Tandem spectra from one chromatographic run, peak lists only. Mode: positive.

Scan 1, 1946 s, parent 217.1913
175.0782:463
93.2731:1000
64.3662:991

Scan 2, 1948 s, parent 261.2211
243.1153:874
233.2420:231
215.1861:1000
197.8680:152
197.2343:186
197.0934:429
189.2420:277
173.1674:396
171.2109:329
143.1797:275

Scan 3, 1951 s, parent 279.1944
219.1490:1000
205.2067:24
204.8932:34
201.1143:210
149.0643:240

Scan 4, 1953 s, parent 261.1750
243.1624:609
215.1823:1000
214.2420:363
201.1153:341
185.1797:178
173.1606:318

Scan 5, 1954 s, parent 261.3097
243.2024:849
225.1279:121
219.2727:64
215.1791:1000
203.0850:314
201.1161:228
199.2205:110
197.2463:184
155.1170:186
135.1151:91

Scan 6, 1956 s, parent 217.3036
206.1788:412
175.2047:53
167.2371:52
160.2415:139
142.0854:1000
81.1772:103
69.3031:265

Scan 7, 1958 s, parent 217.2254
198.2110:1000
175.2655:751

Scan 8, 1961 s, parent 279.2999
219.1605:1000
205.1115:250
201.0240:53
177.2108:119
149.1331:855
123.0857:59

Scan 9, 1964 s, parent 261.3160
250.0863:564
243.1962:1000
225.1170:362
215.1980:693
203.0543:481
201.0966:439
199.2419:279
197.1092:657
193.9916:336
191.2418:469

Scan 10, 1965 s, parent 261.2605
243.2179:123
215.1452:1000
204.9924:599
201.2108:257
149.0995:191

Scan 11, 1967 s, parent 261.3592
243.1906:404
215.1704:1000
199.0826:65
197.1455:37
158.9293:100

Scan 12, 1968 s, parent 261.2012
243.1781:1000
218.1480:357
215.0962:917
203.0544:205
187.0864:144
175.1800:191
143.1482:188

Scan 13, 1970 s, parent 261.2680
244.0234:224
243.1433:1000
219.1165:94
216.2106:352
215.0780:311
203.1788:81
199.1164:191
197.0556:469
183.1774:50
161.0859:294

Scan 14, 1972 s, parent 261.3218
243.1435:583
242.1485:199
233.1790:75
215.1858:1000
213.0855:225
199.0879:148
197.1794:117
191.1786:70
187.1481:113
151.1791:178

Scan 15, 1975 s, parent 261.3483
256.0436:186
243.2166:545
242.1484:302
238.0234:323
230.1476:210
215.2070:1000
214.8356:355
203.1478:198
201.1539:527
197.1482:170

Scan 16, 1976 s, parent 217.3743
105.2728:1000
81.1439:67

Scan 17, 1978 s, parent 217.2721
189.0546:1000

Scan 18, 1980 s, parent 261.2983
243.2009:698
220.0389:200
217.2423:92
215.2273:1000
203.0233:262
201.0366:278
189.1959:187
183.1960:174
173.0734:348
156.1780:28

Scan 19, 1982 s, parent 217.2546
189.2731:1000
101.2392:138

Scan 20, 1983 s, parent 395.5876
377.3726:1000
335.4161:119
321.3607:113
307.3089:123
293.2758:143
279.2786:454
265.2226:359
251.2541:353
237.2669:238
223.2148:133

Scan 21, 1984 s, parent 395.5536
377.3905:1000
321.3257:189
307.3072:301
293.3311:221
279.2671:140
265.2849:284
251.2419:244
237.1964:186
209.2137:107
139.1530:122

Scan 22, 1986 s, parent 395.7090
378.3566:216
377.3970:1000
359.3942:179
307.2632:164
293.2783:325
279.3030:220
265.2405:303
251.2514:227
237.2630:272
223.1992:292

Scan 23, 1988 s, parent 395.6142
377.4133:1000
321.2958:98
293.3127:194
279.2799:318
265.2738:238
251.2992:463
237.2261:273
223.2027:194
209.1711:185
181.2297:95

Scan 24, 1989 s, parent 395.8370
378.3791:126
377.3922:1000
307.3116:217
293.2714:354
279.2783:232
265.2793:228
251.2468:219
237.2804:264
223.2142:162
139.1380:141

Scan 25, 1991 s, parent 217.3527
201.1173:1000
135.1795:824
93.2709:546

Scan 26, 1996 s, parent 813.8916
813.8464:277
813.6606:1000

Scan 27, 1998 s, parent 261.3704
243.1817:357
225.1175:156
219.1794:379
216.0854:222
215.1811:1000
201.0699:169
197.2453:258
178.2106:152
167.1792:75

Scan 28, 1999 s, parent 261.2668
243.1767:1000
215.1945:277
201.1477:131
197.2420:139
175.2110:128

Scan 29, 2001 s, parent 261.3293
243.1403:628
230.2420:112
225.2102:115
219.9918:107
217.1169:188
215.1543:1000
203.2083:42
143.1792:90

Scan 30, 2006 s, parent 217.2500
211.8985:636
188.2415:590
177.0541:941
176.0232:730
81.1169:1000

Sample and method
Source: Tithonia diversifolia
Extract: methanol:water 7:3
Material: leaves
Method: positive mode, ion trap
Title: C.lacinia e T. diversifolia
Repository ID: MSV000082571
